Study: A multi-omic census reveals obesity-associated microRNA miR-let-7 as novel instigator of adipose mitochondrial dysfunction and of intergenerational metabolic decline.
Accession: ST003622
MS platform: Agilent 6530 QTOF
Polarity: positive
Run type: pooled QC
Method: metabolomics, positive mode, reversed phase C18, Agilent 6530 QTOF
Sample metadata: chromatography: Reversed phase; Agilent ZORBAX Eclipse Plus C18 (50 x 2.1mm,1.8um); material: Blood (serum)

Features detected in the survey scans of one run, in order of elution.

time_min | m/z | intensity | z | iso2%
0.87 | 550.851 | 1.5e3 | - | -
0.88 | 784.781 | 1.6e3 | - | -
0.88 | 370.884 | 1.5e3 | - | -
0.88 | 438.867 | 1.3e3 | - | -
0.88 | 958.772 | 1.2e3 | - | -
0.88 | 674.823 | 1.1e3 | - | -
0.88 | 802.958 | 1.6e3 | - | -
0.88 | 288.919 | 1.5e3 | - | -
0.89 | 970.772 | 1.2e3 | - | -
0.89 | 122.925 | 1.1e3 | - | -
0.89 | 343.024 | 9.9e2 | - | -
0.90 | 427.147 | 1.3e3 | - | -
0.90 | 540.799 | 9.1e2 | - | -
0.90 | 646.682 | 1.5e3 | - | -
0.90 | 588.725 | 1.5e3 | - | -
0.90 | 150.933 | 1.3e3 | - | -
0.90 | 602.707 | 9.8e2 | - | -
0.91 | 516.742 | 1.7e3 | - | -
0.91 | 448.759 | 1.5e3 | - | -
0.91 | 578.697 | 1.4e3 | - | -
0.91 | 636.654 | 1.4e3 | - | -
0.91 | 210.888 | 1.3e3 | - | -
0.91 | 520.741 | 1.2e3 | - | -
0.91 | 340.790 | 1.2e3 | - | -
0.91 | 336.834 | 1.2e3 | - | -
0.91 | 638.650 | 1.0e3 | - | -
0.91 | 526.684 | 1.0e3 | - | -
0.91 | 512.705 | 8.2e2 | - | -
0.91 | 894.511 | 7.2e2 | - | -
0.91 | 268.846 | 1.7e3 | - | -
0.91 | 508.713 | 1.7e3 | - | -
0.91 | 510.712 | 1.6e3 | - | -
0.91 | 326.806 | 1.4e3 | - | -
0.91 | 566.671 | 1.4e3 | - | -
0.91 | 568.665 | 1.4e3 | - | -
0.91 | 634.658 | 1.2e3 | - | -
0.91 | 498.683 | 1.0e3 | - | -
0.91 | 752.574 | 9.0e2 | - | -
0.91 | 878.514 | 7.3e2 | - | -
0.91 | 616.598 | 6.5e2 | - | -
0.92 | 398.746 | 1.2e3 | - | -
0.92 | 406.774 | 8.7e2 | - | -
0.92 | 438.730 | 7.6e2 | - | -
0.92 | 824.540 | 6.4e2 | - | -
0.92 | 444.716 | 6.3e2 | - | -
0.93 | 384.764 | 1.5e3 | - | -
0.93 | 828.563 | 7.1e2 | - | -
0.93 | 458.700 | 7.7e2 | - | -
0.93 | 656.708 | 5.9e2 | - | -
0.94 | 134.019 | 1.6e3 | - | -
0.94 | 456.708 | 9.3e2 | - | -
0.94 | 480.834 | 7.9e2 | - | -
0.94 | 514.666 | 6.7e2 | - | -
0.94 | 880.521 | 5.0e2 | - | -
0.94 | 227.947 | 1.3e3 | - | -
0.94 | 114.893 | 1.2e3 | - | -
0.94 | 482.829 | 7.5e2 | - | -
0.94 | 308.956 | 7.2e2 | - | -
0.95 | 285.902 | 1.6e3 | - | -
0.95 | 265.111 | 1.6e3 | - | -
0.95 | 306.958 | 1.5e3 | - | -
0.95 | 214.836 | 1.5e3 | - | -
0.95 | 782.441 | 1.5e3 | - | -
0.95 | 668.721 | 1.4e3 | - | -
0.95 | 270.799 | 1.3e3 | - | -
0.95 | 904.547 | 1.3e3 | - | -
0.95 | 376.733 | 1.3e3 | - | -
0.95 | 185.961 | 1.3e3 | - | -
0.95 | 848.577 | 1.2e3 | - | -
0.95 | 606.569 | 1.2e3 | - | -
0.95 | 860.569 | 1.2e3 | - | -
0.95 | 450.664 | 1.2e3 | - | -
0.95 | 403.816 | 1.2e3 | - | -
0.95 | 366.914 | 1.1e3 | - | -
0.95 | 155.041 | 1.1e3 | - | -
0.95 | 276.984 | 1.1e3 | - | -
0.95 | 492.651 | 1.1e3 | - | -
0.95 | 780.449 | 1.1e3 | - | -
0.95 | 274.793 | 1.0e3 | - | -
0.95 | 345.863 | 1.0e3 | - | -
0.95 | 338.045 | 9.2e2 | - | -
0.95 | 328.758 | 9.1e2 | - | -
0.95 | 622.537 | 8.3e2 | - | -
0.95 | 920.517 | 8.1e2 | - | -
0.95 | 624.539 | 7.8e2 | - | -
0.95 | 694.136 | 7.8e2 | - | -
0.95 | 521.733 | 7.7e2 | - | -
0.95 | 674.702 | 7.5e2 | - | -
0.95 | 401.825 | 6.0e2 | - | -
0.95 | 350.049 | 1.6e3 | - | -
0.95 | 212.839 | 1.6e3 | - | -
0.95 | 272.796 | 1.6e3 | - | -
0.95 | 428.700 | 1.6e3 | - | -
0.95 | 287.902 | 1.5e3 | - | -
0.95 | 488.653 | 1.5e3 | - | -
0.95 | 343.860 | 1.4e3 | - | -
0.95 | 84.045 | 1.4e3 | - | -
0.95 | 846.590 | 1.4e3 | - | -
0.95 | 610.760 | 1.3e3 | - | -
0.95 | 60.081 | 1.3e3 | - | -
0.95 | 564.583 | 1.2e3 | - | -
0.95 | 798.414 | 1.2e3 | - | -
0.95 | 786.632 | 1.2e3 | - | -
0.95 | 612.760 | 1.2e3 | - | -
0.95 | 392.904 | 1.1e3 | - | -
0.95 | 566.583 | 1.1e3 | - | -
0.95 | 364.921 | 9.9e2 | - | -
0.95 | 784.442 | 9.9e2 | - | -
0.95 | 902.549 | 9.3e2 | - | -
0.95 | 392.710 | 9.3e2 | - | -
0.95 | 858.574 | 9.1e2 | - | -
0.95 | 842.595 | 8.8e2 | - | -
0.95 | 577.693 | 8.3e2 | - | -
0.95 | 336.941 | 7.6e2 | - | -
0.95 | 486.656 | 7.3e2 | - | -
0.95 | 134.116 | 7.2e2 | - | -
0.95 | 918.523 | 7.0e2 | - | -
0.95 | 933.616 | 6.7e2 | - | -
0.95 | 790.624 | 6.5e2 | - | -
0.95 | 154.879 | 6.1e2 | - | -
0.95 | 850.576 | 5.8e2 | - | -
0.95 | 916.524 | 5.0e2 | - | -
0.95 | 616.740 | 4.3e2 | - | -
0.96 | 330.753 | 1.6e3 | - | -
0.96 | 69.034 | 1.6e3 | - | -
0.96 | 846.585 | 1.4e3 | - | -
0.96 | 670.714 | 1.4e3 | - | -
0.96 | 98.984 | 1.3e3 | - | -
0.96 | 552.800 | 1.2e3 | - | -
0.96 | 167.071 | 1.0e3 | - | -
0.96 | 394.900 | 1.0e3 | - | -
0.96 | 554.805 | 9.4e2 | - | -
0.96 | 109.028 | 9.2e2 | - | -
0.96 | 784.637 | 8.8e2 | - | -
0.96 | 508.622 | 8.4e2 | - | -
0.96 | 384.276 | 7.3e2 | - | -
0.96 | 864.556 | 6.4e2 | - | -
0.96 | 583.875 | 6.4e2 | - | -
0.96 | 519.736 | 6.0e2 | - | -
0.96 | 814.388 | 5.7e2 | - | -
0.96 | 610.564 | 4.6e2 | - | -
0.96 | 365.105 | 1.6e3 | - | -
0.96 | 498.832 | 1.5e3 | - | -
0.96 | 434.694 | 1.2e3 | - | -
0.96 | 506.625 | 1.1e3 | - | -
0.96 | 614.750 | 8.2e2 | - | -
0.96 | 666.723 | 6.2e2 | - | -
0.96 | 216.834 | 6.1e2 | - | -
0.96 | 552.605 | 5.7e2 | - | -
0.97 | 125.022 | 1.2e3 | - | -
0.97 | 386.718 | 1.2e3 | - | -
0.97 | 562.590 | 8.9e2 | - | -
0.97 | 434.886 | 6.8e2 | - | -
0.97 | 156.877 | 6.1e2 | - | -
0.97 | 956.319 | 5.5e2 | - | -
0.97 | 493.038 | 1.5e3 | - | -
1.01 | 518.863 | 7.4e2 | - | -
1.05 | 282.841 | 1.6e3 | - | -
1.05 | 180.898 | 1.6e3 | - | -
1.05 | 206.894 | 1.5e3 | - | -
1.05 | 208.892 | 1.5e3 | - | -
1.05 | 344.982 | 1.4e3 | - | -
1.05 | 224.879 | 1.3e3 | - | -
1.05 | 398.754 | 1.3e3 | - | -
1.05 | 520.855 | 1.2e3 | - | -
1.05 | 338.800 | 9.8e2 | - | -
1.05 | 146.077 | 9.0e2 | - | -
1.05 | 694.146 | 8.3e2 | - | -
1.05 | 165.093 | 7.4e2 | - | -
1.05 | 460.894 | 7.3e2 | - | -
1.05 | 454.722 | 6.7e2 | - | -
1.09 | 189.159 | 1.3e3 | - | -
1.13 | 106.199 | 1.1e3 | - | -
1.13 | 158.917 | 5.7e2 | - | -
1.17 | 323.003 | 1.5e3 | - | -
1.21 | 163.056 | 1.2e3 | - | -
1.25 | 143.129 | 1.1e3 | - | -
1.29 | 178.120 | 1.1e3 | - | -
1.33 | 223.988 | 5.3e2 | - | -
1.37 | 90.904 | 4.7e2 | - | -
1.41 | 45.034 | 9.4e2 | - | -
1.41 | 99.045 | 6.1e2 | - | -
1.45 | 397.058 | 1.6e3 | - | -
1.45 | 42.034 | 1.2e3 | - | -
1.45 | 163.111 | 9.0e2 | - | -
1.53 | 185.045 | 9.2e2 | - | -
1.56 | 186.073 | 1.4e3 | - | -
1.56 | 213.121 | 1.1e3 | - | -
1.56 | 233.980 | 1.1e3 | - | -
1.56 | 265.024 | 1.1e3 | - | -
1.56 | 227.004 | 9.1e2 | - | -
1.56 | 419.319 | 8.2e2 | - | -
1.56 | 97.028 | 7.5e2 | - | -
1.60 | 133.927 | 9.7e2 | - | -
1.60 | 69.034 | 5.2e2 | - | -
1.64 | 130.526 | 1.7e3 | - | -
1.68 | 124.084 | 1.3e3 | - | -
1.68 | 173.075 | 1.0e3 | - | -
1.68 | 68.993 | 8.0e2 | - | -
1.68 | 180.993 | 7.1e2 | - | -
1.72 | 112.073 | 4.2e2 | - | -
1.76 | 193.930 | 6.8e2 | - | -
1.76 | 143.958 | 6.3e2 | - | -
1.76 | 181.987 | 5.8e2 | - | -
1.76 | 159.971 | 5.0e2 | - | -
1.80 | 73.029 | 1.5e3 | - | -
1.80 | 72.937 | 1.4e3 | - | -
1.80 | 115.073 | 1.0e3 | - | -
1.84 | 170.089 | 1.0e3 | - | -
1.84 | 91.507 | 7.0e2 | - | -
1.84 | 420.313 | 5.1e2 | - | -
1.92 | 185.039 | 1.7e3 | - | -
1.92 | 263.021 | 1.6e3 | - | -
1.92 | 69.033 | 1.4e3 | - | -
1.96 | 142.952 | 1.0e3 | - | -
1.96 | 44.050 | 8.1e2 | - | -
2.00 | 695.150 | 3.9e2 | - | -
2.02 | 252.634 | 1.4e3 | - | -
2.02 | 99.044 | 1.4e3 | - | -
2.02 | 150.057 | 8.4e2 | - | -
2.03 | 419.312 | 1.3e3 | - | -
2.03 | 130.528 | 1.0e3 | - | -
2.03 | 159.966 | 9.7e2 | - | -
2.03 | 198.093 | 6.7e2 | - | -
2.03 | 174.034 | 7.7e2 | - | -
2.03 | 142.123 | 5.8e2 | - | -
2.03 | 283.000 | 4.6e2 | - | -
2.03 | 80.947 | 4.6e2 | - | -
2.03 | 122.172 | 4.3e2 | - | -
2.07 | 103.038 | 1.3e3 | - | -
2.07 | 102.129 | 7.2e2 | - | -
2.07 | 276.000 | 5.6e2 | - | -
2.11 | 262.012 | 6.2e2 | - | -
2.15 | 185.985 | 5.1e2 | - | -
2.15 | 97.029 | 3.9e2 | - | -
2.19 | 234.133 | 1.6e3 | - | -
2.19 | 140.960 | 1.1e3 | - | -
2.19 | 90.978 | 7.1e2 | - | -
2.19 | 227.125 | 6.1e2 | - | -
2.19 | 173.959 | 5.1e2 | - | -
2.19 | 129.508 | 4.7e2 | - | -
2.23 | 178.122 | 1.6e3 | - | -
2.23 | 154.966 | 1.5e3 | - | -
2.23 | 181.991 | 1.1e3 | - | -
2.23 | 142.056 | 1.0e3 | - | -
2.23 | 695.149 | 5.8e2 | - | -
2.27 | 174.959 | 1.3e3 | - | -
2.27 | 189.009 | 7.4e2 | - | -
2.27 | 201.988 | 5.1e2 | - | -
2.35 | 291.073 | 1.2e3 | - | -
2.35 | 156.970 | 8.7e2 | - | -
2.35 | 117.978 | 4.8e2 | - | -
2.35 | 88.076 | 4.1e2 | - | -
2.35 | 87.508 | 3.2e2 | - | -
2.38 | 127.038 | 1.5e3 | - | -
2.38 | 159.969 | 1.3e3 | - | -
2.38 | 137.049 | 1.1e3 | - | -
2.38 | 129.012 | 6.5e2 | - | -
2.42 | 146.075 | 1.7e3 | - | -
2.42 | 199.991 | 1.2e3 | - | -
2.42 | 111.061 | 6.2e2 | - | -
2.42 | 247.942 | 5.2e2 | - | -
2.42 | 241.881 | 3.5e2 | - | -
2.45 | 230.100 | 1.5e3 | - | -
2.45 | 59.061 | 1.5e3 | - | -
2.45 | 207.985 | 1.4e3 | - | -
2.45 | 122.141 | 1.1e3 | - | -
2.45 | 181.987 | 1.1e3 | - | -
2.45 | 186.975 | 1.0e3 | - | -
2.45 | 173.076 | 8.1e2 | - | -
2.45 | 836.162 | 6.9e2 | - | -
2.45 | 174.032 | 6.7e2 | - | -
2.47 | 257.968 | 1.3e3 | - | -
2.47 | 110.062 | 6.6e2 | - | -
2.47 | 82.024 | 6.2e2 | - | -
2.47 | 149.950 | 6.0e2 | - | -
2.47 | 158.139 | 4.3e2 | - | -
2.47 | 108.070 | 4.0e2 | - | -
2.51 | 186.969 | 8.7e2 | - | -
2.51 | 195.119 | 6.0e2 | - | -
2.53 | 138.970 | 7.2e2 | - | -
2.53 | 72.985 | 4.2e2 | - | -
2.57 | 420.319 | 4.7e2 | - | -
2.57 | 99.967 | 3.9e2 | - | -
2.61 | 144.990 | 5.5e2 | - | -
2.61 | 120.014 | 5.1e2 | - | -
2.61 | 89.585 | 4.4e2 | - | -
2.61 | 153.034 | 4.3e2 | - | -
2.61 | 120.961 | 4.1e2 | - | -
2.61 | 83.060 | 3.2e2 | - | -
2.65 | 156.044 | 1.5e3 | - | -
2.65 | 140.963 | 1.3e3 | - | -
2.65 | 181.986 | 1.2e3 | - | -
2.65 | 126.985 | 6.4e2 | - | -
2.65 | 925.001 | 5.0e2 | - | -
2.66 | 120.019 | 5.8e2 | - | -
2.66 | 60.986 | 5.2e2 | - | -
2.66 | 156.974 | 8.7e2 | - | -
2.66 | 182.094 | 8.1e2 | - | -
2.66 | 280.995 | 5.6e2 | - | -
2.66 | 152.477 | 4.5e2 | - | -
2.70 | 107.088 | 6.5e2 | - | -
2.70 | 80.945 | 4.3e2 | - | -
2.70 | 106.992 | 3.7e2 | - | -
2.70 | 190.976 | 3.6e2 | - | -
2.74 | 239.024 | 1.6e3 | - | -
2.74 | 197.999 | 1.4e3 | - | -
2.74 | 201.002 | 1.2e3 | - | -
2.74 | 95.972 | 6.7e2 | - | -
2.78 | 178.989 | 6.2e2 | - | -
2.78 | 72.987 | 5.1e2 | - | -
2.78 | 129.013 | 4.2e2 | - | -
2.78 | 151.036 | 1.7e3 | - | -
2.78 | 142.055 | 1.4e3 | - | -
2.78 | 191.079 | 5.7e2 | - | -
2.78 | 191.946 | 4.3e2 | - | -
2.78 | 153.954 | 3.4e2 | - | -
2.79 | 130.044 | 1.4e3 | - | -
2.79 | 64.082 | 5.4e2 | - | -
2.79 | 271.916 | 5.3e2 | - | -
2.79 | 249.114 | 4.6e2 | - | -
2.79 | 120.069 | 4.5e2 | - | -
2.79 | 89.940 | 3.4e2 | - | -
2.80 | 234.948 | 9.5e2 | - | -
2.80 | 104.011 | 6.3e2 | - | -
2.80 | 293.709 | 5.9e2 | - | -
2.80 | 293.134 | 4.6e2 | - | -
2.80 | 236.940 | 1.2e3 | - | -
2.80 | 123.055 | 1.0e3 | - | -
2.80 | 142.088 | 8.6e2 | - | -
2.80 | 198.093 | 5.7e2 | - | -
2.80 | 137.963 | 5.5e2 | - | -
2.81 | 100.156 | 1.0e3 | - | -
2.81 | 89.007 | 9.2e2 | - | -
2.81 | 109.944 | 9.1e2 | - | -
2.81 | 196.137 | 8.4e2 | - | -
2.81 | 199.988 | 8.2e2 | - | -
2.81 | 175.116 | 5.6e2 | - | -
2.81 | 925.020 | 4.8e2 | - | -
2.81 | 227.117 | 4.5e2 | - | -
2.81 | 108.075 | 3.8e2 | - | -
2.81 | 168.919 | 3.6e2 | - | -
2.81 | 159.967 | 1.5e3 | - | -
2.81 | 174.954 | 1.3e3 | - | -
2.83 | 146.075 | 1.4e3 | - | -
2.83 | 149.986 | 1.3e3 | - | -
2.83 | 196.141 | 8.9e2 | - | -
2.83 | 99.971 | 6.8e2 | - | -
2.83 | 55.934 | 6.2e2 | - | -
2.83 | 89.584 | 5.6e2 | - | -
2.83 | 83.061 | 3.1e2 | - | -
2.86 | 68.994 | 1.7e3 | - | -
2.86 | 247.941 | 5.1e2 | - | -
2.86 | 139.052 | 4.9e2 | - | -
2.86 | 166.958 | 3.9e2 | - | -
2.86 | 313.900 | 3.9e2 | - | -
2.86 | 181.988 | 1.4e3 | - | -
2.86 | 171.992 | 1.2e3 | - | -
2.86 | 204.119 | 9.7e2 | - | -
2.86 | 138.964 | 8.1e2 | - | -
2.86 | 234.991 | 7.4e2 | - | -
2.86 | 111.064 | 6.2e2 | - | -
2.86 | 126.986 | 5.3e2 | - | -
2.86 | 88.075 | 4.4e2 | - | -
2.86 | 836.162 | 3.9e2 | - | -
2.86 | 91.006 | 3.8e2 | - | -
2.87 | 197.996 | 9.1e2 | - | -
2.87 | 82.025 | 7.7e2 | - | -
2.87 | 199.025 | 7.2e2 | - | -
2.87 | 145.953 | 7.1e2 | - | -
2.87 | 117.055 | 6.5e2 | - | -
2.87 | 83.515 | 4.6e2 | - | -
2.87 | 128.072 | 1.1e3 | - | -
2.87 | 100.186 | 5.1e2 | - | -
2.87 | 123.966 | 4.3e2 | - | -
2.87 | 228.995 | 4.2e2 | - | -
2.88 | 137.966 | 5.7e2 | - | -
2.88 | 293.120 | 5.4e2 | - | -
2.88 | 220.975 | 5.4e2 | - | -
2.88 | 319.110 | 3.4e2 | - | -
2.89 | 119.088 | 9.1e2 | - | -
2.89 | 111.012 | 5.6e2 | - | -
2.89 | 264.078 | 5.3e2 | - | -
2.89 | 117.059 | 4.2e2 | - | -
2.89 | 95.973 | 3.1e2 | - | -
2.89 | 221.094 | 7.9e2 | - | -
2.89 | 132.005 | 6.5e2 | - | -
2.89 | 170.995 | 6.2e2 | - | -
2.89 | 222.112 | 3.9e2 | - | -
2.93 | 203.052 | 1.4e3 | - | -
2.93 | 87.045 | 1.1e3 | - | -
2.93 | 88.510 | 8.8e2 | - | -
2.93 | 88.981 | 5.5e2 | - | -
2.93 | 191.078 | 5.5e2 | - | -
2.93 | 134.079 | 4.8e2 | - | -
2.93 | 271.913 | 3.8e2 | - | -
2.94 | 99.045 | 1.4e3 | - | -
2.94 | 152.028 | 1.1e3 | - | -
2.94 | 178.990 | 6.8e2 | - | -
2.94 | 120.958 | 5.5e2 | - | -
